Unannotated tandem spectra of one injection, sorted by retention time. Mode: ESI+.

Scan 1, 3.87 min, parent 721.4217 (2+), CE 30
| M/Z | RA |
| ----- | ----- |
| 177.1120 | 100 |
| 155.0705 | 28 |
| 175.0967 | 21 |
| 195.1228 | 20 |
| 239.1481 | 17 |
| 151.0968 | 13 |
| 283.1733 | 13 |
| 226.9250 | 11 |
| 199.0974 | 11 |
| 375.2013 | 11 |
| 157.0858 | 10 |
| 287.1478 | 10 |
| 1241.0253 | 10 |
| 327.2021 | 10 |

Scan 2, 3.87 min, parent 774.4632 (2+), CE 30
| M/Z | RA |
| ----- | ----- |
| 177.1120 | 100 |
| 155.0704 | 22 |
| 327.2009 | 21 |
| 175.0966 | 21 |
| 283.1758 | 19 |
| 221.1387 | 16 |
| 239.1484 | 15 |
| 226.9397 | 13 |
| 195.1233 | 13 |
| 371.2280 | 10 |
| 199.0962 | 10 |
| 463.2529 | 9 |
| 181.0863 | 9 |
| 415.2521 | 9 |

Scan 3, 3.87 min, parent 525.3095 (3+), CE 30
| M/Z | RA |
| ----- | ----- |
| 177.1122 | 100 |
| 155.0707 | 22 |
| 195.1225 | 16 |
| 175.0963 | 14 |
| 239.1489 | 13 |
| 221.1377 | 12 |
| 155.0987 | 12 |
| 178.1154 | 10 |
| 151.0970 | 10 |
| 199.0972 | 9 |
| 157.0861 | 8 |
| 243.1243 | 7 |
| 287.1474 | 7 |
| 226.9489 | 6 |

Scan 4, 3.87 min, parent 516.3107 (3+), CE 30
| M/Z | RA |
| ----- | ----- |
| 177.1121 | 100 |
| 239.1493 | 24 |
| 195.1226 | 22 |
| 155.0707 | 16 |
| 283.1745 | 13 |
| 175.0962 | 12 |
| 199.0963 | 9 |
| 327.2024 | 9 |
| 287.1483 | 9 |
| 221.1378 | 9 |
| 157.0864 | 9 |
| 155.0993 | 8 |
| 151.0969 | 8 |
| 243.1208 | 6 |

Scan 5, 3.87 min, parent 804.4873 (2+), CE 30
| M/Z | RA |
| ----- | ----- |
| 177.1122 | 100 |
| 155.0701 | 25 |
| 175.0965 | 22 |
| 239.1490 | 19 |
| 283.1750 | 19 |
| 221.1378 | 18 |
| 327.2010 | 17 |
| 371.2262 | 14 |
| 195.1230 | 13 |
| 199.0964 | 12 |
| 287.1491 | 10 |
| 375.2024 | 9 |
| 331.1747 | 8 |
| 419.2260 | 8 |

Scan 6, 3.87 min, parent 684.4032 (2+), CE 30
| M/Z | RA |
| ----- | ----- |
| 177.1119 | 100 |
| 155.0704 | 52 |
| 239.1489 | 24 |
| 175.0963 | 22 |
| 287.1490 | 21 |
| 199.0968 | 19 |
| 195.1232 | 19 |
| 283.1762 | 16 |
| 243.1220 | 15 |
| 151.0967 | 13 |
| 157.0859 | 11 |
| 181.0861 | 10 |
| 153.0547 | 10 |
| 331.1749 | 9 |

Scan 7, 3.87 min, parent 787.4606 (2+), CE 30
| M/Z | RA |
| ----- | ----- |
| 177.1121 | 100 |
| 155.0699 | 34 |
| 175.0967 | 25 |
| 283.1754 | 15 |
| 199.0965 | 14 |
| 287.1501 | 13 |
| 239.1493 | 12 |
| 375.2029 | 12 |
| 243.1219 | 11 |
| 331.1761 | 11 |
| 221.1379 | 10 |
| 195.1228 | 10 |
| 157.0867 | 10 |
| 226.9431 | 9 |

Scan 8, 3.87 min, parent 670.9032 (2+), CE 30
| M/Z | RA |
| ----- | ----- |
| 177.1121 | 100 |
| 155.0704 | 39 |
| 239.1486 | 30 |
| 195.1227 | 29 |
| 283.1743 | 21 |
| 175.0963 | 20 |
| 199.0961 | 17 |
| 243.1235 | 15 |
| 151.0966 | 15 |
| 327.1998 | 13 |
| 157.0861 | 11 |
| 221.1391 | 11 |
| 371.2292 | 10 |
| 287.1490 | 10 |

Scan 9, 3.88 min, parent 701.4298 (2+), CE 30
| M/Z | RA |
| ----- | ----- |
| 177.1121 | 100 |
| 155.0701 | 36 |
| 239.1484 | 31 |
| 175.0965 | 23 |
| 283.1745 | 22 |
| 195.1227 | 19 |
| 199.0964 | 19 |
| 327.2016 | 17 |
| 151.0964 | 17 |
| 287.1480 | 16 |
| 243.1238 | 14 |
| 221.1387 | 14 |
| 157.0858 | 10 |
| 371.2262 | 9 |

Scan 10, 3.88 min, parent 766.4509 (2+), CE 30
| M/Z | RA |
| ----- | ----- |
| 177.1121 | 100 |
| 155.0709 | 27 |
| 239.1491 | 18 |
| 175.0969 | 14 |
| 283.1750 | 14 |
| 226.9346 | 13 |
| 178.1148 | 12 |
| 181.0873 | 10 |
| 327.2008 | 10 |
| 221.1374 | 9 |
| 331.1747 | 9 |
| 195.1222 | 8 |
| 199.0945 | 8 |
| 375.2033 | 7 |

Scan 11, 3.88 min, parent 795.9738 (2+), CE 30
| M/Z | RA |
| ----- | ----- |
| 177.1122 | 100 |
| 155.0702 | 28 |
| 239.1489 | 22 |
| 175.0966 | 21 |
| 283.1749 | 19 |
| 371.2278 | 13 |
| 327.2004 | 12 |
| 199.0967 | 12 |
| 221.1385 | 12 |
| 157.0853 | 10 |
| 243.1235 | 9 |
| 195.1229 | 8 |
| 287.1491 | 8 |
| 459.2796 | 7 |

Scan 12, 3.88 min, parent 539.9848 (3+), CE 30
| M/Z | RA |
| ----- | ----- |
| 177.1122 | 100 |
| 215.1390 | 39 |
| 155.0699 | 31 |
| 175.0966 | 21 |
| 239.1488 | 19 |
| 283.1751 | 18 |
| 157.0864 | 14 |
| 213.1585 | 14 |
| 199.0966 | 13 |
| 178.1153 | 11 |
| 195.1225 | 11 |
| 153.0553 | 10 |
| 221.1388 | 10 |
| 375.2008 | 10 |

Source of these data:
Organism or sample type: Lacticaseibacillus casei
MS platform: Thermo Orbitrap Exploris 120
Dose: 1.5 mM
Material: bacterial cells
Medium: MRS
Method: positive ion mode, reversed phase
Time: 2 hours
Treatment: hydrogen peroxide oxidative stress
Genotype: evolved strain
Data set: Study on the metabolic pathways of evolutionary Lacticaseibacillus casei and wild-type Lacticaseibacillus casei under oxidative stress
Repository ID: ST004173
